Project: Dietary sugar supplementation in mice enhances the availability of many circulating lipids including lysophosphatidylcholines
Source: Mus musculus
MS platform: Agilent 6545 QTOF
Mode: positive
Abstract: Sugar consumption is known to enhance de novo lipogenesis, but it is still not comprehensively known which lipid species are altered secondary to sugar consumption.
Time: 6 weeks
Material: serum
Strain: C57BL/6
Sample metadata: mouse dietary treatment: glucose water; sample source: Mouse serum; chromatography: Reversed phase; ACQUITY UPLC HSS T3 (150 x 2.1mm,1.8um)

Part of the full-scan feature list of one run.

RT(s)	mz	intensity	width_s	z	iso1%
897	804.6	1.3e3	7	1	51
897	730.5	6.2e2	8	-	-
897	675.4	5.2e2	5	-	-
897	929.5	2.9e2	4	-	-
898	697.5	1.0e3	5	1	47
898	689.6	9.1e2	7	1	51
898	907.5	7.7e2	8	1	71
898	902.6	7.1e2	7	1	62
898	653.4	7.0e2	5	1	38
898	885.6	4.9e2	6	-	-
898	224.9	3.2e2	11	-	-
898	831.6	9.8e2	15	-	-
898	754.6	6.4e2	5	1	69
898	711.5	5.2e2	5	-	-
898	435.4	5.1e2	3	-	-
898	712.5	4.2e2	3	-	-
899	691.4	5.0e2	5	-	-
899	716.4	3.5e2	11	-	-
903	304.3	8.1e2	6	-	-
904	484.4	3.2e2	5	-	-
904	286.9	3.2e2	19	-	-
907	792.6	4.9e2	13	-	-
910	447.3	3.0e2	5	-	-
910	733.9	8.3e2	7	-	-
910	734.4	5.6e2	7	-	-
911	1422.8	1.5e3	5	1	78
911	1400.8	1.4e3	7	1	86
911	778.5	8.3e2	11	1	60
913	283.3	6.3e2	3	-	-
913	449.4	3.3e2	13	-	-
914	484.4	4.1e2	7	-	-
915	440.4	3.0e2	3	-	-
916	625.5	3.5e2	4	-	-
916	802.5	1.7e3	8	1	46
917	828.6	7.8e2	11	1	71
917	864.5	3.8e2	11	-	-
917	907.5	3.2e2	4	-	-
917	902.6	3.0e2	3	-	-
917	783.6	4.9e2	4	-	-
917	618.5	4.9e2	4	-	-
